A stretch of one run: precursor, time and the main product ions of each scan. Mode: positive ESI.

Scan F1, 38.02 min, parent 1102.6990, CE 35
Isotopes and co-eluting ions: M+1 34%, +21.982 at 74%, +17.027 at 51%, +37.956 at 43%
strong (>30%): 665.268 666.307 1084.459
medium (5-30%): 339.108 485.312 486.276 607.277 608.308 632.232 647.203 648.246 892.373 893.378 1044.234
weak (<5%): 504.238 514.220 536.413 633.254 860.376 971.246 989.340 1074.446

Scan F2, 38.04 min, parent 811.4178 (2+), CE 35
strong (>30%): 679.778 680.413 736.547
medium (5-30%): 666.103 722.649 727.669 737.422 788.051 793.062 1065.366 1066.375 1164.461 1165.451 1221.479 1222.466
weak (<5%): 308.144 666.948 723.422 788.916 793.789 994.343 1166.440

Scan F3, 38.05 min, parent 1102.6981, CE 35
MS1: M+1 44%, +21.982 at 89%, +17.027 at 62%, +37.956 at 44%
strong (>30%): 647.257 665.239 666.209 1084.625
medium (5-30%): 339.292 485.269 486.198 487.277 504.315 607.199 608.287 633.181 648.342 834.404 892.351 893.319 971.322 1043.249 1044.399 1083.574
weak (<5%): 745.192 874.425

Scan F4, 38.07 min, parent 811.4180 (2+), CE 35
strong (>30%): 680.035 722.690 736.356 737.025
medium (5-30%): 666.053 667.004 680.925 727.742 787.719 788.493 793.053 793.953 994.315 1065.391 1066.475 1164.470 1165.458 1166.402 1221.519 1222.468
weak (<5%): 308.152 995.455

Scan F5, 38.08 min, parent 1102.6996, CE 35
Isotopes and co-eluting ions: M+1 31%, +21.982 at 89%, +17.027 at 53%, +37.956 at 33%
strong (>30%): 665.235 666.249
medium (5-30%): 339.133 391.260 485.437 486.219 487.188 504.089 607.266 608.370 647.218 648.192 892.473 1044.371 1083.735 1084.531
weak (<5%): 514.374 599.212 632.605 893.433 971.207 1043.302

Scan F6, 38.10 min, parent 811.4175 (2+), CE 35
strong (>30%): 679.725 680.372 736.578
medium (5-30%): 666.049 681.027 722.602 728.007 737.437 788.094 793.156 1065.380 1164.438 1165.478 1221.530 1222.471
weak (<5%): 666.898 723.410 788.946 793.990 994.389 1066.358 1166.497

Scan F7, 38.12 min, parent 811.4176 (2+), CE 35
strong (>30%): 679.697 680.446 736.547
medium (5-30%): 666.057 722.601 727.715 737.426 788.064 793.072 1065.403 1066.395 1164.454 1165.430 1221.503 1222.454
weak (<5%): 308.248 666.967 723.421 788.900 793.761 994.377 1166.476

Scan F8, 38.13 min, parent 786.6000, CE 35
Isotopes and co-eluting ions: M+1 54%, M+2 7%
strong (>30%): 504.366 505.415 522.263 554.332 602.291
medium (5-30%): 289.243 346.941 358.226 448.234 502.098 503.276 521.337 523.697 560.249 601.563 603.450 644.510 645.659 664.503 708.460 736.772 742.262

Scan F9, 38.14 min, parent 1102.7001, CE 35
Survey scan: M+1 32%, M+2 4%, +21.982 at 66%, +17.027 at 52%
strong (>30%): 665.243 666.279 1084.490
medium (5-30%): 339.230 485.316 486.313 487.290 607.235 608.347 647.135 648.308 892.267 893.311 989.412 1043.851 1044.505 1083.777
weak (<5%): 372.235 391.316 504.314 505.379 971.572

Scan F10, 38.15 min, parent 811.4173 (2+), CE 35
strong (>30%): 680.098 736.590
medium (5-30%): 666.190 680.947 722.702 727.658 737.435 787.829 788.526 1065.366 1066.358 1164.505 1165.490 1221.452 1222.428
weak (<5%): 667.022 723.460 793.140 793.944 994.386 995.387 1166.494

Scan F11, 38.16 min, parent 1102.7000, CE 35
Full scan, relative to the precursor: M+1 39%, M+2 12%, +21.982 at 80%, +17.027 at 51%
strong (>30%): 648.251 665.191 666.319 1084.466
medium (5-30%): 339.131 485.282 486.245 487.272 607.378 608.398 647.181 892.247 893.361 1044.317
weak (<5%): 391.177 504.295 536.222 633.306 835.104 860.439 971.500 1074.200

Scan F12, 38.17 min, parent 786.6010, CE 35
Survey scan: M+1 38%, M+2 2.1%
strong (>30%): 504.390 522.226
medium (5-30%): 285.199 450.052 502.200 506.338 508.673 521.490 523.220 601.474 608.377 673.140 764.824 768.069 769.568
weak (<5%): 505.525 702.188 726.114

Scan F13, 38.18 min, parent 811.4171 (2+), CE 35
strong (>30%): 680.044 736.581
medium (5-30%): 666.015 681.026 722.672 727.685 737.428 788.047 788.884 793.144 1065.331 1066.348 1164.482 1165.470 1166.463 1221.417 1222.439
weak (<5%): 666.832 723.398 793.950 994.409 1223.452

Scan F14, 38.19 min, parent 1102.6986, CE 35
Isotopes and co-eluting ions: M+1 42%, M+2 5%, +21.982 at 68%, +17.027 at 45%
strong (>30%): 665.216 666.219 1084.625
medium (5-30%): 339.194 485.297 486.266 487.274 504.158 607.249 608.325 632.852 647.272 648.234 892.276 893.335 971.413 1044.455 1083.856
weak (<5%): 340.216 746.223 989.470 1043.321

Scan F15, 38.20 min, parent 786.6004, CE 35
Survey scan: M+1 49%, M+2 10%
strong (>30%): 504.213 522.187
medium (5-30%): 445.677 474.805 506.476 528.237 534.674 553.707 603.474 680.472 768.033
weak (<5%): 392.396 449.286 502.464 505.594 557.788 655.472 727.275

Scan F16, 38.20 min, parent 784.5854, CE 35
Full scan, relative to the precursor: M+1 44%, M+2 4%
strong (>30%): 504.222 520.151 643.825 724.581 766.248
medium (5-30%): 337.225 350.231 359.943 387.356 502.149 600.544 601.390 641.344 642.648 670.955 707.203 710.871 723.400 725.616 739.812
weak (<5%): 523.525

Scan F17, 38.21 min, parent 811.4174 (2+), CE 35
strong (>30%): 680.093 736.527
medium (5-30%): 666.101 681.013 722.604 737.354 788.056 793.162 1065.424 1066.435 1164.461 1165.455 1166.423 1221.481 1222.463
weak (<5%): 308.123 666.926 723.485 727.531 788.803 793.991 994.388

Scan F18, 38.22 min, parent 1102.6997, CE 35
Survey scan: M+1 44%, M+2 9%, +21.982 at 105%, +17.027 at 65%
strong (>30%): 665.260 666.265 1084.485
medium (5-30%): 339.116 391.326 485.395 486.266 487.221 504.211 607.198 608.209 647.307 648.307 892.145 893.212 971.241 989.333 1044.357
weak (<5%): 357.114 598.232 874.360 1074.414

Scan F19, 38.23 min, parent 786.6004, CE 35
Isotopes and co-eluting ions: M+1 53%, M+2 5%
strong (>30%): 504.232 522.288
medium (5-30%): 305.087 387.475 502.664 505.274 506.370 521.361 523.540 524.190 601.507 612.305 645.491 707.929 708.599 735.972
weak (<5%): 359.422 637.382 672.449

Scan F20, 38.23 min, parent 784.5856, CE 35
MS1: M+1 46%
strong (>30%): 502.587 504.391 520.223 594.243 724.417
medium (5-30%): 333.381 344.157 350.203 359.371 407.279 443.367 571.103 600.176 600.824 601.447 643.183 671.058 702.570 704.157 723.247 762.794 766.620

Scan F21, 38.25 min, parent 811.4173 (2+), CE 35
strong (>30%): 680.047 736.557
medium (5-30%): 665.785 666.500 680.964 722.646 737.413 787.812 788.562 793.141 794.142 1065.387 1066.389 1164.454 1165.481 1221.517 1222.505
weak (<5%): 657.487 727.591 728.456 994.397 1166.537

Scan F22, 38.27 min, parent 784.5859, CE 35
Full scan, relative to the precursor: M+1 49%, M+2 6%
strong (>30%): 451.090 502.282 504.396 520.445 522.324 643.155 724.387 725.298 742.909
medium (5-30%): 286.248 350.012 445.392 455.217 570.051 599.310 600.330 601.518 621.128 643.772 680.423 727.828 741.864

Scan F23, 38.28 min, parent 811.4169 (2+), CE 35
strong (>30%): 680.064 736.564
medium (5-30%): 666.056 680.964 722.620 737.475 787.791 788.537 1065.335 1066.383 1164.445 1165.428 1166.381 1221.458 1222.525
weak (<5%): 666.832 723.460 727.639 793.292 794.003 994.386 995.395

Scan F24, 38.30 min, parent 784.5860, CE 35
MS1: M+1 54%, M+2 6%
strong (>30%): 502.325 504.304 522.390 601.670 643.461 709.889 724.183 766.466
medium (5-30%): 271.227 289.186 350.050 520.495 600.603 604.438 618.634 624.356 642.627 677.623 686.025 692.182 746.945 747.604

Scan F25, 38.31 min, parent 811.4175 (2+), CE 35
strong (>30%): 665.991 679.735 680.430 736.287 736.993 1164.371
medium (5-30%): 308.150 667.021 722.603 723.426 727.729 788.037 793.457 994.366 995.498 1065.402 1066.401 1165.431 1166.486 1221.479 1222.510 1223.501

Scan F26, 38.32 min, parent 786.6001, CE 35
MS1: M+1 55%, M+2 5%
strong (>30%): 504.443 522.214
medium (5-30%): 373.407 503.276 505.512 521.090 523.409 610.406 653.356 666.472 727.258
weak (<5%): 292.800 471.296 502.300 506.366 557.616 602.584 603.536 609.536 644.154 737.787 768.491

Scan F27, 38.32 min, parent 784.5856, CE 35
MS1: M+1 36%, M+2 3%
strong (>30%): 504.334 520.143 522.320 724.355
medium (5-30%): 289.080 349.926 386.932 444.067 545.023 600.690 601.532 642.131 643.037 643.640 663.243 672.011 719.414 767.569
weak (<5%): 604.556

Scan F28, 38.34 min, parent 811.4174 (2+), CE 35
strong (>30%): 680.061 736.597
medium (5-30%): 665.776 666.510 680.993 722.584 727.539 737.396 788.125 793.107 994.429 1065.423 1066.456 1164.423 1165.458 1166.511 1221.467 1222.457
weak (<5%): 308.209 788.819 794.049 1223.536

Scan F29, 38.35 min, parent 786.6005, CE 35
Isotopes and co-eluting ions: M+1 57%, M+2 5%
strong (>30%): 504.192 522.242
medium (5-30%): 369.045 443.101 447.956 502.196 505.385 521.214 592.211 602.195 603.516 678.243
weak (<5%): 644.755 768.401

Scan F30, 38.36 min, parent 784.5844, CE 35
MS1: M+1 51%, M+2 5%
strong (>30%): 349.945 502.368 504.276 522.339 724.142
medium (5-30%): 337.709 359.440 387.180 445.283 520.479 527.439 599.563 600.483 601.299 632.905 642.275 644.301 654.639 686.710 695.410 725.415 766.616

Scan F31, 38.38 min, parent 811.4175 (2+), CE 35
strong (>30%): 666.026 680.055 736.347 736.998
medium (5-30%): 666.856 680.918 722.608 723.383 727.688 787.736 788.479 793.174 793.961 994.380 995.360 1065.360 1066.437 1164.463 1165.503 1166.531 1221.443 1222.474

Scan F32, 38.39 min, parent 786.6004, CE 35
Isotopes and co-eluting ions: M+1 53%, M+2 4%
strong (>30%): 504.357 603.551
medium (5-30%): 288.962 486.705 503.018 505.327 522.229 601.494 628.181 658.254 688.502 767.189
weak (<5%): 349.978 523.333 614.242 767.940

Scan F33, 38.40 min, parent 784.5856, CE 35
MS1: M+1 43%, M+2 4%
strong (>30%): 315.049 502.342 504.261 520.365 623.240 643.108 645.929 709.376 710.788 724.137 724.861
medium (5-30%): 331.281 350.211 580.629 600.529 601.695 604.235 624.126 625.217 689.841 738.245 766.356

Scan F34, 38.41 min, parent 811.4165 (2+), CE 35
strong (>30%): 680.056 736.569
medium (5-30%): 666.063 680.867 722.282 723.035 728.454 737.404 787.721 788.467 793.155 1065.383 1066.468 1164.447 1165.490 1221.477 1222.500
weak (<5%): 727.567 794.010 994.390 1166.477 1223.523

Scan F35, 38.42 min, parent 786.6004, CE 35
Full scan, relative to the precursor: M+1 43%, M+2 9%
strong (>30%): 504.313 522.396
medium (5-30%): 276.927 502.528 505.344 519.792 601.297 644.986 680.698 716.183 734.725 768.210
weak (<5%): 473.294 503.286 506.286 523.363 524.618 689.307 735.373

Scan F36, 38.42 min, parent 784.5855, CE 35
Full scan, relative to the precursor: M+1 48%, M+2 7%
strong (>30%): 502.253 504.264 558.380 559.125 601.480 643.295 724.503 766.979
medium (5-30%): 308.031 387.429 446.236 448.485 520.317 600.407 620.362 621.516 627.952 637.590 722.071 748.631 754.168 765.568

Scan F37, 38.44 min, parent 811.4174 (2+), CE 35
strong (>30%): 679.981 736.549
medium (5-30%): 666.107 680.993 722.618 737.481 788.050 793.544 1065.353 1164.402 1165.448 1221.490 1222.494
weak (<5%): 308.227 666.930 723.562 727.738 728.523 780.255 994.405 1066.330 1166.561

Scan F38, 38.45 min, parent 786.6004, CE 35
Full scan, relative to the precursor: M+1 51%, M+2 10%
strong (>30%): 504.472 522.369
medium (5-30%): 345.063 505.304 540.375 601.811 603.269 606.551 726.042 736.852 760.483
weak (<5%): 239.045 521.162 523.458 656.397

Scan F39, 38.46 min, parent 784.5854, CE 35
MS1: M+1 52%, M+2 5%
strong (>30%): 350.052 436.137 502.193 504.191 520.382 522.340 601.574 638.885 642.239 643.417 713.185 723.824 724.584 725.512
medium (5-30%): 445.284 461.210 565.541 599.211 655.663 704.690 741.410 766.156

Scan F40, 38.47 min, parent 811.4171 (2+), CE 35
strong (>30%): 680.092 736.545
medium (5-30%): 666.051 680.957 722.614 737.418 788.039 793.203 994.322 1065.337 1066.463 1164.450 1165.406 1221.466 1222.441
weak (<5%): 308.270 666.912 723.458 727.780 728.559 788.838 1166.473

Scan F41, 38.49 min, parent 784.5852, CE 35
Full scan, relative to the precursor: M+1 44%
strong (>30%): 502.257 504.480 520.205 600.469 724.478
medium (5-30%): 387.079 441.404 500.135 503.441 505.450 511.391 521.555 522.407 527.210 552.012 593.340 601.731 609.468 642.583 643.529 720.757 725.287

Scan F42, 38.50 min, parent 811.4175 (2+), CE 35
strong (>30%): 680.025 736.559
medium (5-30%): 665.826 666.501 680.959 722.307 722.998 727.597 737.341 787.988 793.143 1065.366 1066.420 1164.430 1165.478 1166.459 1221.492 1222.463
weak (<5%): 788.813 794.001 994.410 1223.467

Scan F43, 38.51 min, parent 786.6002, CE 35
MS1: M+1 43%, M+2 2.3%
strong (>30%): 504.211 522.321
medium (5-30%): 330.049 338.982 380.222 389.110 494.315 502.117 553.727 603.484 610.195 657.676 736.300 768.928
weak (<5%): 356.961 474.437 476.323 505.362 523.471 590.574 593.211

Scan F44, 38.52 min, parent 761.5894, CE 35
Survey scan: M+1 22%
strong (>30%): 479.507 494.225 497.125 505.299 507.232 525.500 577.064 578.380 607.080 620.450 682.207 742.860 743.470
medium (5-30%): 342.033 429.124 430.947 478.412 503.933 504.605 523.456 609.515 717.501

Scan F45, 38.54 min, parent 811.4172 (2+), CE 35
strong (>30%): 679.724 680.457 736.569
medium (5-30%): 666.108 722.666 727.674 737.384 788.087 793.581 1065.366 1066.409 1164.431 1165.495 1166.442 1221.397 1222.476
weak (<5%): 666.956 723.458 728.436 788.994 994.353 995.397

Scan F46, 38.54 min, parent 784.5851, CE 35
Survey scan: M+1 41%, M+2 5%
strong (>30%): 359.394 502.304 504.215 593.438 599.682 601.495 724.533
medium (5-30%): 319.220 455.499 520.452 522.395 578.685 596.025 600.496 651.803 661.481 671.528 726.715 740.627 741.300 765.588 766.650

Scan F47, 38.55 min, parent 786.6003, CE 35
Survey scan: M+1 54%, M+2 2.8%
strong (>30%): 317.094 445.514 503.533 504.321 522.213 601.562 603.523 612.407 624.796
medium (5-30%): 275.208 350.089 442.912 487.366 506.493 520.052 525.438 600.718 704.376 726.868 764.296

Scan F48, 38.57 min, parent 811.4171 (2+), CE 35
strong (>30%): 680.438 736.563
medium (5-30%): 665.784 666.482 679.704 722.297 723.040 727.669 737.423 788.095 793.111 1065.405 1066.371 1164.498 1165.454 1221.510 1222.553
weak (<5%): 681.366 788.875 793.817 994.304 1166.445

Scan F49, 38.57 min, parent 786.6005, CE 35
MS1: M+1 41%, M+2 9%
strong (>30%): 504.249 522.325
medium (5-30%): 293.113 309.025 502.288 519.287 521.315 523.387 603.670 609.097 610.379 663.697 736.326
weak (<5%): 289.048 350.339 594.255 645.556 718.939

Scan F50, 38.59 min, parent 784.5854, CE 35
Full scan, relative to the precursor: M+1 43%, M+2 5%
strong (>30%): 502.353 504.353 520.397 522.249 642.588 724.434
medium (5-30%): 308.081 387.369 442.856 493.924 500.893 556.232 593.480 599.555 600.448 601.607 608.355 643.506 694.287 725.388 765.414
weak (<5%): 572.463

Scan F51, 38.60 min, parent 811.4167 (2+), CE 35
strong (>30%): 680.053 736.548
medium (5-30%): 665.763 666.596 681.001 722.281 723.002 727.748 737.390 788.117 793.401 994.352 1065.389 1066.423 1164.457 1165.481 1221.525 1222.431
weak (<5%): 728.459 788.970 794.082 1166.464

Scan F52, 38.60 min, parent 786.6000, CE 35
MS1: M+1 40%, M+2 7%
strong (>30%): 503.771 504.404 522.342
medium (5-30%): 368.924 462.405 502.398 505.511 551.480 553.389 554.329 577.341 594.386 598.765 614.542 624.457 644.844 645.753 701.317

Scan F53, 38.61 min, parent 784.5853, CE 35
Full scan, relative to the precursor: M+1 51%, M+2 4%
strong (>30%): 502.492 504.262 593.231 643.359 724.231
medium (5-30%): 268.752 387.291 463.916 520.236 522.642 578.510 600.211 601.301 624.820 642.428 653.229 724.848 740.099
weak (<5%): 369.746 476.063 503.290

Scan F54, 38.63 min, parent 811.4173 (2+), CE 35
strong (>30%): 680.057 736.597
medium (5-30%): 665.746 666.420 680.865 722.659 737.440 787.732 788.469 793.140 1065.355 1066.384 1164.445 1165.503 1221.451 1222.474
weak (<5%): 723.394 727.609 793.851 994.337 1166.422 1223.480

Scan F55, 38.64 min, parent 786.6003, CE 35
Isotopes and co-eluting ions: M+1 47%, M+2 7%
strong (>30%): 504.310 522.461 645.781
medium (5-30%): 225.809 445.396 477.051 502.359 503.301 505.392 506.490 521.426 524.304 560.100 594.315 601.569 603.708 634.105 644.463 645.176 670.531 680.318 726.413

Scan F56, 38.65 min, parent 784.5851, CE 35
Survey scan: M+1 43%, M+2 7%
strong (>30%): 502.417 504.434 520.235 600.569 643.691 671.317 724.446 725.186
medium (5-30%): 346.305 350.806 443.375 577.316 593.698 601.652 642.533 665.967 686.018 721.526 730.707 741.605 765.058 766.653

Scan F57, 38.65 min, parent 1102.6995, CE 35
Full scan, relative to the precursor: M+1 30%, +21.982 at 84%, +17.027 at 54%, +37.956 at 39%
strong (>30%): 647.192 665.257 666.327 1084.607
medium (5-30%): 339.223 485.236 486.234 487.231 607.254 608.392 632.214 648.264 875.210 892.393 893.361 971.538 989.338 1043.318 1044.408 1083.579
weak (<5%): 504.260 536.106

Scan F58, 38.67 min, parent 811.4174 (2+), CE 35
strong (>30%): 680.081 736.561
medium (5-30%): 666.091 680.951 722.274 722.918 727.696 737.411 788.141 788.933 793.153 994.415 1065.391 1066.453 1164.449 1165.448 1221.464 1222.502
weak (<5%): 728.552 794.032 1166.459 1223.526

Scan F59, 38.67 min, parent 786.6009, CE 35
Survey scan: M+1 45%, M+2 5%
strong (>30%): 504.377 522.487 644.799
medium (5-30%): 341.042 359.399 444.877 446.367 478.581 502.345 505.222 506.478 521.396 523.268 524.258 536.501 554.225 601.214 602.413 608.260 726.225 767.295
weak (<5%): 697.226

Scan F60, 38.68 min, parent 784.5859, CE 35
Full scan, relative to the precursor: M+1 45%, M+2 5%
strong (>30%): 502.452 504.394 520.435 624.763 643.597 710.829 724.315
medium (5-30%): 341.135 387.187 500.377 501.825 599.439 600.159 608.263 641.544 671.469 686.499 695.942 725.264 762.712 766.182 767.365

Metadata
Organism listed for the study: Spinacia oleracea
Mass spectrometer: LTQ-FT (Thermo Fisher Scientific)
Sample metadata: cultivar: Nihon; organism: Spinacia oleracea; tissue: leaf; treatment: UV cut film
